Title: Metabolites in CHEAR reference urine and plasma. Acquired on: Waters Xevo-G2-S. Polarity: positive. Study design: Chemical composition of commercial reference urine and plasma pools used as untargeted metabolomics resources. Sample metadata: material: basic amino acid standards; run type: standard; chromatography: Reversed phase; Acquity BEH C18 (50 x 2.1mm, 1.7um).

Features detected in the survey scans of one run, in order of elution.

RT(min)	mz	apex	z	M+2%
3.24	388.031	3.9e2	-	-
3.24	174.952	3.9e2	-	-
3.24	556.116	3.4e2	-	-
3.24	342.957	3.1e2	-	-
3.24	252.108	3.0e2	-	-
3.24	340.939	3.0e2	-	-
3.24	598.087	2.5e2	-	-
3.26	556.191	1.6e3	-	-
3.26	275.048	1.1e3	-	-
3.26	118.090	1.0e3	-	-
3.26	372.067	9.9e2	-	-
3.26	195.521	6.8e2	-	-
3.26	114.971	3.5e2	-	-
3.26	280.043	3.4e2	-	-
3.26	559.303	3.3e2	-	-
3.26	238.035	3.2e2	-	-
3.26	305.156	2.1e2	-	-
3.28	1113.560	1.5e3	-	-
3.28	236.036	1.5e3	-	-
3.28	558.241	7.8e2	-	-
3.28	196.522	4.7e2	-	-
3.28	556.068	4.3e2	-	-
3.28	559.281	4.3e2	-	-
3.28	1134.572	3.9e2	-	-
3.28	218.009	3.3e2	-	-
3.28	176.958	3.1e2	-	-
3.28	559.081	3.0e2	-	-
3.28	199.182	2.4e2	-	-
3.28	126.988	2.2e2	-	-
3.28	179.128	1.6e2	-	-
3.29	237.027	1.3e3	-	-
3.29	557.202	5.5e2	-	-
3.29	336.021	4.9e2	-	-
3.29	102.041	4.7e2	-	-
3.29	598.065	2.9e2	-	-
3.29	122.549	2.7e2	-	-
3.31	218.024	1.4e3	-	-
3.31	194.127	7.7e2	-	-
3.31	388.038	5.8e2	-	-
3.31	144.994	5.1e2	-	-
3.31	556.154	4.7e2	-	-
3.31	143.985	3.8e2	-	-
3.31	523.093	3.5e2	-	-
3.31	155.076	3.2e2	-	-
3.33	186.539	1.0e3	-	-
3.33	178.122	9.4e2	-	-
3.33	1113.605	8.3e2	-	-
3.33	175.030	5.9e2	-	-
3.33	502.111	5.6e2	-	-
3.33	1133.563	5.2e2	-	-
3.33	110.020	4.3e2	-	-
3.33	600.245	3.0e2	-	-
3.33	306.893	2.8e2	-	-
3.33	195.549	2.3e2	-	-
3.34	184.985	9.9e2	-	-
3.34	157.084	9.5e2	-	-
3.34	184.033	6.0e2	-	-
3.34	340.953	4.6e2	-	-
3.34	291.028	4.3e2	-	-
3.34	97.989	2.8e2	-	-
3.34	373.063	2.0e2	-	-
3.36	557.218	1.5e3	-	-
3.36	1133.513	1.0e3	1	-
3.36	1113.584	7.9e2	-	-
3.36	159.970	7.0e2	-	-
3.36	118.080	7.0e2	-	-
3.36	269.994	6.2e2	-	-
3.36	183.092	5.2e2	-	-
3.36	1111.446	5.1e2	-	-
3.36	144.984	5.0e2	-	-
3.36	569.091	4.6e2	-	-
3.36	115.055	3.8e2	-	-
3.36	376.942	3.6e2	-	-
3.36	184.043	3.6e2	-	-
3.36	112.018	3.6e2	-	-
3.36	156.086	3.2e2	-	-
3.36	154.995	2.2e2	-	-
3.38	139.991	1.3e3	-	-
3.38	252.023	1.2e3	-	-
3.38	157.090	8.0e2	-	-
3.38	130.970	4.9e2	-	-
3.38	1113.484	4.9e2	-	-
3.38	141.951	4.6e2	-	-
3.38	257.014	4.3e2	-	-
3.38	301.527	3.7e2	-	-
3.38	556.032	3.3e2	-	-
3.38	525.097	3.0e2	-	-
3.38	274.007	2.5e2	-	-
3.38	113.967	2.2e2	-	-
3.40	174.961	6.0e2	-	-
3.40	390.032	5.5e2	-	-
3.40	1113.508	4.6e2	-	-
3.40	195.029	4.0e2	-	-
3.40	259.012	3.8e2	-	-
3.40	171.148	3.7e2	-	-
3.40	250.080	3.5e2	-	-
3.40	279.118	2.6e2	-	-
3.42	351.004	5.0e2	-	-
3.42	259.018	4.7e2	-	-
3.42	503.114	4.2e2	-	-
3.42	137.970	4.2e2	-	-
3.42	574.058	3.6e2	-	-
3.42	597.072	3.6e2	-	-
3.42	490.061	3.1e2	-	-
3.42	172.077	2.9e2	-	-
3.42	523.104	2.5e2	-	-
3.42	157.074	2.3e2	-	-
3.42	342.963	2.2e2	-	-
3.43	194.122	1.0e3	-	-
3.43	237.014	6.1e2	-	-
3.43	1112.471	6.1e2	-	-
3.43	128.064	4.7e2	-	-
3.43	170.075	1.8e2	-	-
3.45	297.035	7.5e2	-	-
3.45	340.961	6.0e2	-	-
3.45	178.116	5.3e2	-	-
3.45	111.539	2.8e2	-	-
3.45	1135.532	2.4e2	-	-
3.47	578.219	1.3e3	1	-
3.47	236.937	6.9e2	-	-
3.47	1114.536	4.7e2	-	-
3.47	171.103	4.6e2	-	-
3.47	547.103	4.3e2	-	-
3.47	254.980	4.2e2	-	-
3.47	569.099	3.3e2	-	-
3.47	547.085	3.1e2	-	-
3.47	288.916	2.9e2	-	-
3.47	130.065	2.9e2	-	-
3.47	1114.590	2.5e2	-	-
3.47	291.037	2.2e2	-	-
3.48	273.041	1.4e3	-	-
3.48	141.960	1.1e3	-	-
3.48	143.999	1.1e3	-	-
3.48	594.225	6.5e2	-	-
3.48	557.177	6.5e2	-	-
3.48	579.286	6.1e2	-	-
3.48	125.972	5.3e2	-	-
3.48	297.617	5.0e2	-	-
3.48	391.073	4.6e2	-	-
3.48	280.097	4.6e2	-	-
3.48	254.084	4.1e2	-	-
3.48	157.095	3.8e2	-	-
3.48	183.016	3.2e2	-	-
3.48	104.108	3.1e2	-	-
3.48	585.063	3.1e2	-	-
3.48	538.260	3.1e2	-	-
3.48	575.246	3.0e2	-	-
3.48	353.982	2.5e2	-	-
3.50	558.246	1.0e3	-	-
3.50	184.038	9.2e2	-	-
3.50	174.955	8.0e2	-	-
3.50	273.031	8.0e2	-	-
3.50	255.003	7.6e2	-	-
3.50	141.983	6.5e2	-	-
3.50	186.544	6.4e2	-	-
3.50	168.077	5.6e2	-	-
3.50	90.527	5.4e2	-	-
3.50	278.526	5.4e2	-	-
3.50	557.190	3.9e2	-	-
3.50	525.117	3.8e2	-	-
3.50	377.049	3.8e2	-	-
3.50	138.990	3.7e2	-	-
3.50	279.026	3.3e2	-	-
3.50	289.998	3.2e2	-	-
3.50	255.073	3.2e2	-	-
3.50	195.123	2.8e2	-	-
3.52	259.026	8.4e2	-	-
3.52	582.099	6.1e2	-	-
3.52	151.117	5.2e2	-	-
3.52	327.977	3.6e2	-	-
3.52	125.966	3.2e2	-	-
3.52	173.108	3.1e2	-	-
3.52	397.000	3.0e2	-	-
3.52	255.948	3.0e2	-	-
3.52	102.023	2.9e2	-	-
3.52	503.129	2.7e2	-	-
3.52	343.953	2.4e2	-	-
3.52	168.090	2.2e2	-	-
3.54	173.116	5.4e2	-	-
3.54	293.852	3.7e2	-	-
3.54	168.105	3.2e2	-	-
3.54	390.094	2.8e2	-	-
3.54	97.994	2.8e2	-	-
3.56	151.125	1.4e3	-	-
3.56	178.124	1.2e3	-	-
3.56	102.031	1.1e3	-	-
3.56	1112.609	1.1e3	-	-
3.56	255.023	6.1e2	-	-
3.56	176.977	4.0e2	-	-
3.56	336.019	3.4e2	-	-
3.56	99.513	3.3e2	-	-
3.56	574.051	3.2e2	-	-
3.56	182.516	3.2e2	-	-
3.56	279.067	3.2e2	-	-
3.56	351.976	2.7e2	-	-
3.56	114.975	2.7e2	-	-
3.56	559.097	2.2e2	-	-
3.56	143.961	2.1e2	-	-
3.57	1113.575	1.2e3	-	-
3.57	290.014	1.2e3	-	-
